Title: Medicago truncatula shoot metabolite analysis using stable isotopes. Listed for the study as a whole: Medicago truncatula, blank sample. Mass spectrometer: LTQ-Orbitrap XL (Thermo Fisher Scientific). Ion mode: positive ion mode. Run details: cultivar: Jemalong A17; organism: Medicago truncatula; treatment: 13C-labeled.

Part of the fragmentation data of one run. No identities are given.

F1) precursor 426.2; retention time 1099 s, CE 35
mz,intensity
246.7,18
363.3,18
380.2,24
381.2,58
382.2,15
390.3,23
391.0,37
394.0,13
408.3,100
409.0,79

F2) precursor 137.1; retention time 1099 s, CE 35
mz,intensity
81.1,5
90.0,100
91.1,4
95.0,7
109.0,3
116.2,3
119.1,4
120.0,6
124.9,2
125.5,2

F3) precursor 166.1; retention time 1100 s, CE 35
mz,intensity
120.1,100
121.1,9
125.9,57
144.3,12
145.3,31
147.1,10
149.1,10
153.2,8
154.0,8
154.6,7

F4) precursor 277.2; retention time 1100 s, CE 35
mz,intensity
114.1,17
115.0,7
147.0,6
217.2,20
218.2,6
235.1,6
259.3,6
260.2,100
261.2,6
263.2,2

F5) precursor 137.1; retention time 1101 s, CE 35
mz,intensity
81.0,5
90.0,100
91.0,4
95.1,7
109.1,4
116.2,4
119.1,5
120.0,6
125.2,5
127.7,2

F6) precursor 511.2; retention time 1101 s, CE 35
mz,intensity
208.1,10
289.1,17
305.2,10
306.2,19
356.2,10
377.2,29
378.2,11
481.4,21
495.2,61
496.2,100

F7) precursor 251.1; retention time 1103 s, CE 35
mz,intensity
87.0,1
117.0,2
204.2,2
205.1,3
206.0,1
209.3,1
223.3,1
233.1,100
234.2,1
242.0,2

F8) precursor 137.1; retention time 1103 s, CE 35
mz,intensity
81.1,5
90.0,100
91.0,4
95.0,7
109.0,3
116.3,4
118.9,4
120.1,7
125.2,5
127.6,3

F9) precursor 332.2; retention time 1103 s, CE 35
mz,intensity
239.0,27
256.4,3
257.1,11
281.1,13
288.1,2
289.2,3
298.9,100
304.2,3
316.3,5
325.1,3

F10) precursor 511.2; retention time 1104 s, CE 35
mz,intensity
271.8,17
289.1,16
305.3,11
306.1,19
377.2,32
378.3,13
481.4,31
494.6,41
495.4,57
496.3,100

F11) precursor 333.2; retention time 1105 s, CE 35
mz,intensity
236.9,21
238.1,24
239.2,13
255.2,11
256.1,10
280.1,11
296.4,14
297.1,71
298.0,100
299.0,36

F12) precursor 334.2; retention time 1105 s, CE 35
mz,intensity
132.0,3
238.2,6
239.1,25
257.1,12
281.1,12
298.1,15
299.1,100
303.8,3
316.3,4
325.1,4

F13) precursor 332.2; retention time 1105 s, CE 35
mz,intensity
107.1,2
237.0,32
254.5,3
255.2,10
272.1,2
279.2,12
297.0,100
314.2,5
315.1,2
323.0,2

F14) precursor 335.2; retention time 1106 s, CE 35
mz,intensity
239.3,8
240.1,28
257.4,5
258.2,14
282.1,19
290.2,8
299.5,41
300.1,100
304.9,9
317.3,9

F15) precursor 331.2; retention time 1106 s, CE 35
mz,intensity
163.1,5
164.2,4
236.1,28
254.1,14
278.2,14
284.9,4
295.9,100
313.2,13
314.2,3
322.0,3

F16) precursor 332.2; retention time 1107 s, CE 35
mz,intensity
238.2,22
239.1,18
240.1,11
256.1,13
257.1,11
280.1,12
281.1,10
298.0,100
299.0,85
300.0,33

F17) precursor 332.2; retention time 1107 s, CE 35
mz,intensity
237.6,8
238.2,24
255.5,3
256.2,10
273.3,2
279.6,2
280.3,12
297.3,14
298.0,100
315.2,6

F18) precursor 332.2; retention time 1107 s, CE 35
mz,intensity
164.1,4
237.0,32
254.5,4
255.2,10
279.1,12
287.3,3
296.3,16
297.0,100
314.1,9
315.1,4

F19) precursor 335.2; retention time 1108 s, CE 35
mz,intensity
240.1,29
257.9,17
282.0,17
290.2,7
299.5,38
300.1,100
304.9,8
317.1,19
318.3,7
329.0,6

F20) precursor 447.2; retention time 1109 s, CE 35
mz,intensity
131.1,35
132.1,100
133.1,84
316.0,6
317.1,13
318.1,9
403.2,12
430.2,14
431.3,12
432.3,5

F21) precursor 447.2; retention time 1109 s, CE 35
mz,intensity
131.0,52
132.1,100
133.1,61
317.1,14
318.3,10
402.3,10
403.3,16
429.7,10
430.3,33
431.5,10

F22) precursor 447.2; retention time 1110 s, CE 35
mz,intensity
130.0,25
131.0,85
132.1,100
133.1,63
316.2,13
401.2,12
402.3,18
428.4,10
429.3,49
430.5,11

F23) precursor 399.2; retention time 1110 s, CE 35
mz,intensity
166.2,7
182.2,9
194.2,3
212.1,26
232.2,4
354.2,3
363.2,15
364.0,6
381.2,100
382.0,8

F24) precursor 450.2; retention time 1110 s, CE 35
mz,intensity
132.0,41
133.0,100
318.0,7
319.3,6
404.4,7
405.3,8
432.2,48
433.4,5
440.7,6
441.4,7

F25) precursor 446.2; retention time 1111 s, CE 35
mz,intensity
130.0,10
131.0,59
132.1,100
133.1,64
316.2,12
317.2,11
401.1,9
402.3,10
403.3,10
429.5,9

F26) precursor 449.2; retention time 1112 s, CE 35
mz,intensity
131.0,21
132.0,87
133.1,100
318.1,15
386.3,6
403.2,12
404.2,11
430.3,14
431.2,45
440.0,13

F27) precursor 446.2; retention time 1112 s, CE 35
mz,intensity
130.1,21
131.1,75
132.1,100
133.1,49
316.2,14
317.2,12
401.3,20
402.3,14
428.4,13
429.2,49

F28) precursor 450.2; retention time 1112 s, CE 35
mz,intensity
132.0,39
133.1,100
298.2,7
300.2,8
318.1,11
404.4,9
405.3,8
432.2,58
433.5,10
441.4,9

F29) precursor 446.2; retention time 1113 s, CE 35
mz,intensity
130.1,37
131.1,95
132.0,86
133.1,28
383.3,17
400.1,27
401.3,36
427.4,24
428.3,100
429.4,15

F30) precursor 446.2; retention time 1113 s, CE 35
mz,intensity
130.1,16
131.1,59
132.0,100
133.2,68
316.2,12
384.9,11
403.2,11
429.1,14
430.2,16
431.2,16

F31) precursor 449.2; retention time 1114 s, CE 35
mz,intensity
131.0,14
132.1,100
133.0,89
299.4,9
316.9,13
386.0,12
403.2,17
404.3,13
431.2,81
440.2,17

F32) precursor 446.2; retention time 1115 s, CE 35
mz,intensity
131.1,65
132.1,94
133.1,43
401.3,56
402.3,35
403.3,16
411.3,18
429.2,100
430.5,26
437.7,41

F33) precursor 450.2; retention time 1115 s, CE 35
mz,intensity
132.1,48
133.0,91
299.4,15
387.3,21
404.4,12
405.4,24
414.3,12
432.3,100
433.3,16
440.9,30

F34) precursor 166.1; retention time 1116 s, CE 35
mz,intensity
120.1,100
121.1,10
124.1,6
125.9,88
143.9,3
144.9,3
145.8,3
147.0,5
148.1,3
149.0,9

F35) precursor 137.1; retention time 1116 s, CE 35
mz,intensity
81.1,5
90.0,100
91.0,4
95.0,7
109.1,4
116.0,2
118.9,5
120.0,7
124.8,2
127.7,4

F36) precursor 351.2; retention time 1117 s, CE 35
mz,intensity
169.0,15
307.2,23
308.1,47
311.3,40
312.4,26
329.1,55
330.1,33
335.2,100
336.0,57
344.2,16

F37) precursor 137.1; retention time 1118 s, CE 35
mz,intensity
81.0,5
90.0,100
91.1,4
95.0,8
109.1,3
116.2,2
119.0,6
120.0,6
125.1,3
127.7,3

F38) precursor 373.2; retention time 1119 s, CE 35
mz,intensity
119.0,8
238.9,8
257.1,34
330.2,13
339.2,14
340.0,10
356.6,49
357.3,100
358.1,24
366.1,20

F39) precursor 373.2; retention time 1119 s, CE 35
mz,intensity
238.1,11
256.1,25
285.2,12
286.2,13
328.1,10
329.1,22
338.3,14
355.4,17
356.1,100
357.1,22

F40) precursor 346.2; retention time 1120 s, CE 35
mz,intensity
256.0,100
257.0,86
301.2,3
302.2,2
303.3,2
311.7,37
312.8,17
329.0,3
329.8,27
330.9,18

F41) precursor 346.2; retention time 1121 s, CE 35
mz,intensity
238.2,2
255.4,21
256.1,100
273.0,2
301.2,6
311.1,6
311.8,20
328.6,4
329.3,10
329.9,17

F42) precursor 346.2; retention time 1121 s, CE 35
mz,intensity
254.3,13
255.0,100
272.2,2
300.0,2
309.4,3
310.1,2
310.7,21
327.4,2
328.7,26
337.2,2

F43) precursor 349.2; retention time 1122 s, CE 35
mz,intensity
257.0,28
258.0,100
275.3,5
292.9,6
304.3,5
312.5,7
313.7,23
330.6,11
331.5,23
332.1,11

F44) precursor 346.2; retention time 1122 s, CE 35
mz,intensity
255.5,16
256.1,100
257.1,91
274.2,2
310.4,4
311.7,33
312.8,21
329.1,6
329.9,26
330.9,18

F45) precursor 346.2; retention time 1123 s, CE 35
mz,intensity
238.2,2
255.4,35
256.1,100
273.1,2
301.2,2
309.9,2
310.9,7
311.7,21
328.9,7
329.8,20

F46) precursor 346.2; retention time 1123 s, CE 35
mz,intensity
237.1,2
253.4,1
254.4,17
255.0,100
272.1,2
309.3,3
310.6,25
327.2,2
328.3,11
329.0,14

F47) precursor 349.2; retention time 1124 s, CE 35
mz,intensity
256.4,7
257.2,54
258.1,100
275.1,11
304.3,10
312.9,20
313.7,21
330.1,8
331.1,26
331.9,27

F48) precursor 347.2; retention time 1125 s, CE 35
mz,intensity
238.1,2
254.3,2
255.4,32
256.1,100
273.2,2
310.8,6
311.7,24
328.6,3
329.3,7
329.9,18

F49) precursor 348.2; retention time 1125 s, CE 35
mz,intensity
255.6,10
256.4,35
257.1,100
274.1,3
292.1,2
311.9,12
312.8,20
329.4,5
330.2,14
331.0,16

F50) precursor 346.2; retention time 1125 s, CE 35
mz,intensity
237.1,2
255.0,100
272.2,1
308.9,1
310.0,4
310.8,19
327.3,2
328.2,6
328.9,14

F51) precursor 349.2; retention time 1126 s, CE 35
mz,intensity
257.2,40
258.1,100
275.1,7
304.2,7
313.3,14
313.9,17
320.8,6
330.4,12
331.2,20
332.0,28

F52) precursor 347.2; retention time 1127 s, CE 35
mz,intensity
255.4,22
256.0,100
273.2,2
301.2,2
310.3,3
311.0,4
311.7,25
328.5,3
329.2,9
329.9,20

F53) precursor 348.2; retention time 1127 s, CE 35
mz,intensity
239.2,2
255.2,2
256.9,100
274.2,2
303.2,2
311.7,6
312.7,20
329.4,2
330.3,12
331.0,11

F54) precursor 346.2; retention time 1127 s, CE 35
mz,intensity
237.1,2
254.9,100
272.0,2
301.3,3
309.4,2
310.6,21
328.2,14
328.9,15
330.2,2
337.2,4

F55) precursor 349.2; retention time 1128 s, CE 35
mz,intensity
257.2,21
258.0,100
275.1,4
303.2,3
304.3,5
312.4,4
313.6,28
330.4,7
331.4,31
332.1,10

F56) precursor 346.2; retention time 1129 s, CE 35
mz,intensity
257.0,100
274.3,3
285.2,4
303.2,4
311.9,7
312.7,22
330.1,22
331.0,19
338.7,3
339.5,3

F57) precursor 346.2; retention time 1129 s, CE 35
mz,intensity
256.0,100
273.1,4
301.1,4
302.2,2
303.3,4
310.3,2
311.6,22
328.5,4
329.6,38
338.6,3

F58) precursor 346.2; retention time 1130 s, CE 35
mz,intensity
254.4,16
255.0,100
283.2,6
301.3,5
310.6,26
327.3,7
328.2,30
328.9,24
331.3,4
337.1,9

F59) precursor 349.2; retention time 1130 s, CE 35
mz,intensity
257.3,18
258.1,100
303.2,16
304.3,11
305.2,9
313.3,20
314.1,13
331.2,63
332.0,33
340.1,8

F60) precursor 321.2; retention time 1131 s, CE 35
mz,intensity
168.1,5
169.1,3
190.2,3
191.1,3
259.1,2
270.1,2
304.4,23
305.1,100
306.0,98
307.1,3

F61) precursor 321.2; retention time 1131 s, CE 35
mz,intensity
155.2,4
167.0,3
190.1,6
208.2,3
259.2,2
269.0,3
277.2,2
303.7,6
304.4,40
305.0,100

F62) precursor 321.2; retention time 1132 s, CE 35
mz,intensity
155.0,3
167.0,3
189.1,7
207.2,4
275.1,5
279.4,4
302.6,7
303.5,49
304.1,100
311.6,5

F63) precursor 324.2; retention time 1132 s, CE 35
mz,intensity
157.1,4
169.0,8
189.2,3
190.1,7
278.1,5
279.2,7
296.1,5
305.5,8
306.3,39
307.0,100

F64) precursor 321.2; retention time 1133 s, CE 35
mz,intensity
168.1,6
169.0,4
190.2,3
191.1,3
208.1,3
277.2,3
304.4,22
305.1,92
306.0,100
307.1,4

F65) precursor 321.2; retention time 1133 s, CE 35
mz,intensity
155.1,2
167.1,3
168.0,2
190.2,6
208.2,4
277.1,3
293.5,2
304.3,47
305.1,100
312.9,2

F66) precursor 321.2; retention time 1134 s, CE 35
mz,intensity
155.0,2
171.2,2
189.1,6
207.2,3
258.1,2
275.1,3
279.3,2
293.2,2
302.9,7
303.8,100

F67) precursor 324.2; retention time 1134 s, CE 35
mz,intensity
169.1,6
188.1,3
191.0,3
209.2,3
238.2,5
279.1,11
296.2,5
306.3,48
307.1,100
315.0,5

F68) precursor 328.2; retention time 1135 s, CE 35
mz,intensity
160.0,27
161.1,40
190.0,76
191.0,71
208.1,36
209.2,30
283.2,56
298.9,33
310.2,100
311.2,26

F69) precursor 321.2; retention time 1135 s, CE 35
mz,intensity
168.1,4
169.1,4
191.2,3
277.2,6
278.2,4
304.4,36
305.2,100
306.1,76
307.2,4
314.3,4

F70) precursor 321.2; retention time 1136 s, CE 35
mz,intensity
168.2,4
190.2,6
259.1,3
275.9,3
277.1,6
294.2,3
304.3,31
305.0,100
307.3,3
312.9,4

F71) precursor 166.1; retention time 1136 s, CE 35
mz,intensity
120.1,100
124.0,4
125.1,2
138.1,1
145.5,1
148.0,3
149.0,6
154.4,1

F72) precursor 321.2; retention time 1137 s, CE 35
mz,intensity
171.2,12
189.2,6
231.1,4
275.2,12
279.4,6
293.1,6
303.4,100
304.1,52
305.2,7
307.1,6

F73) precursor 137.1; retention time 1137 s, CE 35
mz,intensity
81.0,6
89.9,100
91.0,4
95.0,7
108.0,1
109.0,5
116.1,2
119.0,5
120.0,7
125.1,2

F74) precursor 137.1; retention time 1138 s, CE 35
mz,intensity
81.1,8
89.0,32
90.0,100
91.1,10
95.0,10
109.0,6
117.1,5
119.1,10
120.0,9
125.8,4

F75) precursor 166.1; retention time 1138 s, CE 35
mz,intensity
120.0,100
124.1,4
125.0,2
145.6,1
148.1,3
149.0,5
154.3,2

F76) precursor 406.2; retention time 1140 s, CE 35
mz,intensity
135.1,75
354.2,27
355.1,39
363.3,29
364.3,44
372.0,100
373.0,100
374.1,27
390.0,35
391.0,47

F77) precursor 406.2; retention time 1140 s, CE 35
mz,intensity
135.1,32
220.1,10
238.0,21
354.2,31
362.3,17
363.4,8
371.8,100
389.2,16
390.0,19
398.0,6

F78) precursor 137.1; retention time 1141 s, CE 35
mz,intensity
81.0,5
90.0,100
91.1,4
95.0,7
108.0,2
109.1,4
116.2,2
119.0,5
120.0,7
125.0,2

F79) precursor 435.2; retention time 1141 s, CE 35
mz,intensity
135.1,43
238.1,19
354.1,22
360.3,20
370.9,17
372.1,35
389.2,26
390.3,28
417.1,100
426.1,16

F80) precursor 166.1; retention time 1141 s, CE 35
mz,intensity
120.0,100
124.1,4
125.0,2
145.4,2
148.1,3
149.0,5
154.5,1

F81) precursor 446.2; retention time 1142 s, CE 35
mz,intensity
130.0,11
131.1,50
132.1,100
133.0,73
411.7,13
412.3,37
413.1,32
429.4,22
430.2,21
431.2,10

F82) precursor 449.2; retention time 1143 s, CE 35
mz,intensity
131.1,23
132.1,99
133.1,100
168.1,8
281.0,12
298.8,10
300.1,9
413.2,9
414.3,14
431.2,36

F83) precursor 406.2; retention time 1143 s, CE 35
mz,intensity
135.1,34
221.1,8
239.2,20
354.5,8
355.2,28
363.3,33
364.3,15
372.9,100
390.2,21
390.9,17

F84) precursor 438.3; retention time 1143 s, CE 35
mz,intensity
201.3,64
202.2,49
203.2,24
367.4,32
385.3,24
392.1,41
393.2,55
402.4,19
403.2,33
420.2,100

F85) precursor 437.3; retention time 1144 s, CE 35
mz,intensity
200.2,21
201.2,30
202.2,13
235.3,12
252.2,13
373.9,12
391.1,58
392.1,100
402.1,18
419.2,59

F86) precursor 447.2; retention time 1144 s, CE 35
mz,intensity
131.1,35
132.1,100
133.1,96
168.0,7
169.1,6
299.0,12
300.1,10
317.1,7
318.1,6
413.3,10

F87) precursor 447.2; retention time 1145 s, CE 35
mz,intensity
130.1,7
131.1,44
132.1,100
133.0,78
168.1,7
298.0,7
316.1,8
317.1,7
412.1,8
430.3,9

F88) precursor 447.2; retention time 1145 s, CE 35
mz,intensity
130.1,21
131.0,69
132.1,100
133.1,43
150.0,4
166.9,4
297.1,7
298.2,6
316.1,8
429.4,5

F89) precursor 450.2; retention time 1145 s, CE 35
mz,intensity
131.9,47
133.0,100
151.0,4
169.0,5
282.1,4
300.0,11
301.0,4
318.1,5
319.1,5
432.3,7

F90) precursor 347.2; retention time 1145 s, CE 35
mz,intensity
237.6,2
238.2,3
255.2,21
256.1,100
273.1,3
274.0,5
291.2,2
311.7,7
329.3,2
330.0,2

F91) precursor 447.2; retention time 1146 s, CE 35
mz,intensity
130.0,4
131.1,33
132.1,100
133.1,85
168.1,5
299.1,6
300.0,9
316.1,4
317.2,9
318.0,6

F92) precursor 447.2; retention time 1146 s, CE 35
mz,intensity
130.1,9
131.1,53
132.1,100
133.0,72
168.0,7
298.1,6
299.1,7
317.1,5
412.1,6
430.2,11

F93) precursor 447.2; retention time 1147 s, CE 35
mz,intensity
130.1,20
131.0,74
132.1,100
133.1,51
297.2,5
298.1,8
299.1,5
316.1,7
317.1,5
411.2,4

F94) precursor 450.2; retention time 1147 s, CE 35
mz,intensity
132.1,53
133.0,100
151.1,4
169.1,5
282.0,6
300.0,8
301.1,3
318.0,7
414.1,5
432.3,5

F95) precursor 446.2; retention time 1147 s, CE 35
mz,intensity
129.0,10
130.1,46
131.0,100
132.0,100
133.0,43
149.1,6
168.1,6
297.9,8
315.2,9
428.3,7

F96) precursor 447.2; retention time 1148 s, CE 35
mz,intensity
131.0,34
132.0,100
133.1,88
168.0,4
169.0,5
281.0,5
299.1,8
300.1,5
317.1,8
318.0,3

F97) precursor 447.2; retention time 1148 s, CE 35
mz,intensity
129.9,8
131.0,53
132.0,100
133.0,70
168.1,6
298.1,8
299.1,10
316.1,6
317.2,6
412.3,4

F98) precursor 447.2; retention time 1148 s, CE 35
mz,intensity
130.0,21
131.0,72
132.0,100
133.1,46
149.2,4
168.1,5
297.3,5
298.1,8
316.2,7
429.3,4

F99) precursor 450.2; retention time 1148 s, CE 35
mz,intensity
132.0,50
133.0,100
150.9,4
169.0,6
300.0,8
301.1,4
317.9,6
319.2,3
414.2,3
432.3,3

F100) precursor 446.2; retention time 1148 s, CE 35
mz,intensity
129.0,8
130.1,42
131.1,100
132.1,99
133.1,36
167.0,6
296.9,8
298.0,11
316.0,8
428.2,7
